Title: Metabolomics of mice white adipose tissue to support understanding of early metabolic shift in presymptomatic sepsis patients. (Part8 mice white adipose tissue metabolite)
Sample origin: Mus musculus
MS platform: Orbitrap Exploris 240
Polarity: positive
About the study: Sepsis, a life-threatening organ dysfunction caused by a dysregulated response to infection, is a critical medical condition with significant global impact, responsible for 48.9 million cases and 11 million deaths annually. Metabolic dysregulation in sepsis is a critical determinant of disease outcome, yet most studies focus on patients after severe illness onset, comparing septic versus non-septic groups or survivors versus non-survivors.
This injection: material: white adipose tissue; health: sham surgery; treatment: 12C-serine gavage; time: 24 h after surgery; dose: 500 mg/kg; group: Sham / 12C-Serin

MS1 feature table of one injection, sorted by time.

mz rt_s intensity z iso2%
237.221 598 8.1e4 - -
526.431 598 8.1e4 - -
313.178 598 7.1e4 - -
285.206 598 6.9e4 - -
337.272 598 6.5e4 - -
659.480 598 6.2e4 - -
154.123 598 6.0e4 - -
570.421 598 1.5e5 - -
237.185 598 7.9e4 - -
365.303 598 7.2e4 - -
270.279 599 8.8e4 - -
394.317 599 7.7e4 - -
88.022 599 7.4e4 - -
371.101 600 3.1e5 1 -
480.157 600 3.0e5 - -
297.082 600 2.8e5 - -
445.120 600 2.8e5 1 -
223.064 600 1.6e5 - -
526.395 600 1.6e5 - -
482.369 600 1.5e5 - -
167.055 600 1.4e5 - -
438.342 600 1.1e5 - -
804.489 600 1.1e5 - -
535.335 600 1.0e5 - -
521.773 600 6.0e4 - -
491.374 600 8.9e4 - -
308.279 600 6.2e4 - -
87.084 601 2.1e5 - -
544.340 601 1.6e5 - -
518.812 601 7.2e4 - -
70.073 602 8.1e4 - -
139.075 602 8.0e4 - -
129.048 602 6.6e4 - -
400.342 602 1.5e5 - -
358.241 602 1.4e5 - -
261.242 602 9.0e4 - -
297.279 602 7.9e4 - -
184.133 602 7.0e4 - -
152.969 602 6.3e4 - -
152.107 602 5.4e4 - -
353.230 603 3.0e5 1 -
367.251 603 1.9e5 - -
99.080 603 8.4e4 - -
131.070 603 7.9e4 - -
394.352 603 6.2e4 - -
628.383 603 5.8e4 - -
591.496 603 5.4e4 - -
294.240 604 3.3e5 - -
549.416 604 2.1e5 - -
348.275 604 1.2e5 - -
359.243 604 1.0e5 - -
649.303 604 7.6e4 - -
397.272 604 7.5e4 - -
427.378 604 6.9e4 - -
192.008 604 6.3e4 - -
332.291 604 6.0e4 - -
207.159 604 5.6e4 - -
355.286 604 5.6e4 - -
133.959 604 5.1e4 - -
361.222 604 8.0e4 - -
380.337 605 7.7e4 - -
532.711 606 6.8e4 - -
522.753 606 6.5e4 - -
336.311 606 5.5e4 - -
549.918 606 1.3e5 - -
233.175 606 6.1e4 - -
93.070 606 5.4e4 - -
760.464 607 7.4e4 - -
716.437 607 7.4e4 - -
206.988 607 6.9e4 - -
284.267 607 6.1e4 - -
133.962 607 5.7e4 - -
183.138 608 8.7e4 - -
207.174 608 8.1e4 - -
469.296 608 7.0e4 - -
221.190 608 5.5e4 - -
360.362 608 2.1e5 - -
309.240 608 1.1e5 - -
313.310 608 7.9e4 - -
88.022 608 6.8e4 - -
347.125 608 6.2e4 - -
321.240 609 1.2e5 - -
557.348 609 8.5e4 - -
440.268 609 7.1e4 - -
691.350 609 6.9e4 - -
250.214 610 1.6e5 - -
113.096 610 8.0e4 - -
111.080 610 7.2e4 - -
158.118 610 5.5e4 - -
319.284 610 9.3e4 - -
326.147 610 6.9e4 - -
125.032 610 6.7e4 - -
313.177 610 6.6e4 - -
631.895 610 6.5e4 - -
287.269 610 6.5e4 - -
434.853 610 6.0e4 - -
89.085 611 8.6e4 - -
244.227 611 6.7e4 - -
135.102 611 6.6e4 - -
106.086 612 6.4e4 - -
628.382 612 6.0e4 - -
135.969 612 5.6e4 - -
313.274 612 4.8e5 1 -
89.964 612 6.2e4 - -
526.431 613 7.5e4 - -
127.075 613 7.2e4 - -
337.272 613 6.8e4 - -
315.253 613 6.0e4 - -
143.070 614 8.1e4 - -
653.407 614 6.3e4 - -
175.036 614 5.4e4 - -
387.322 614 1.5e5 - -
542.426 614 9.2e4 - -
722.505 614 8.2e4 - -
193.159 614 6.4e4 - -
289.274 614 5.6e4 - -
233.175 615 6.0e4 - -
498.400 615 1.2e5 - -
383.246 615 9.2e4 - -
565.855 615 8.6e4 - -
153.127 615 8.5e4 - -
482.405 615 7.8e4 - -
283.226 615 7.8e4 - -
187.096 615 6.4e4 - -
320.316 616 2.6e5 - -
303.289 616 1.9e5 - -
527.905 616 1.3e5 - -
427.210 616 9.0e4 - -
454.373 616 8.9e4 - -
154.123 616 7.4e4 - -
400.272 616 6.6e4 - -
184.133 616 6.6e4 - -
517.778 617 8.5e4 - -
193.122 617 8.4e4 - -
136.990 617 6.9e4 - -
206.988 617 6.4e4 - -
88.022 617 5.5e4 - -
385.154 617 3.6e5 - -
311.295 617 1.2e5 - -
394.214 617 1.1e5 - -
410.348 617 1.0e5 - -
503.799 617 7.5e4 - -
521.773 617 7.4e4 - -
609.881 617 6.9e4 - -
448.350 617 6.2e4 - -
283.263 618 3.6e5 1 -
305.269 618 1.5e5 - -
678.479 618 1.0e5 - -
187.133 618 9.4e4 - -
265.253 618 8.3e4 - -
67.054 618 7.0e4 - -
325.235 619 2.5e5 - -
326.269 619 1.1e5 - -
546.400 619 1.1e5 - -
135.080 619 1.0e5 - -
281.210 619 9.7e4 - -
590.426 619 9.0e4 - -
318.264 619 7.8e4 - -
183.174 619 6.9e4 - -
93.070 619 6.2e4 - -
634.453 619 1.2e5 - -
345.257 619 8.1e4 - -
804.490 619 7.0e4 - -
526.431 619 6.8e4 - -
230.183 620 6.8e4 - -
370.295 621 1.9e5 - -
527.403 621 1.6e5 - -
399.272 621 9.9e4 - -
155.047 621 6.6e4 - -
295.226 621 5.2e4 - -
557.348 621 8.4e4 - -
144.066 621 7.4e4 - -
458.348 622 1.1e5 - -
624.236 622 8.5e4 - -
361.222 622 6.7e4 - -
300.290 623 6.8e4 - -
343.296 623 6.0e4 - -
434.852 623 5.8e4 - -
215.126 623 5.8e4 - -
414.321 623 1.1e5 - -
428.373 623 9.9e4 - -
237.185 623 7.5e4 - -
143.070 623 7.3e4 - -
467.301 623 6.4e4 - -
502.374 624 9.4e4 - -
587.868 624 8.3e4 - -
70.065 624 7.6e4 - -
350.327 624 7.1e4 - -
172.170 624 6.8e4 - -
579.361 624 6.6e4 - -
269.174 624 5.2e4 - -
491.309 625 1.1e5 - -
321.240 625 8.3e4 - -
141.001 625 5.8e4 - -
158.118 625 5.3e4 - -
315.134 625 7.3e4 - -
455.288 625 6.7e4 - -
521.773 625 6.5e4 - -
628.383 625 6.3e4 - -
142.086 625 5.7e4 - -
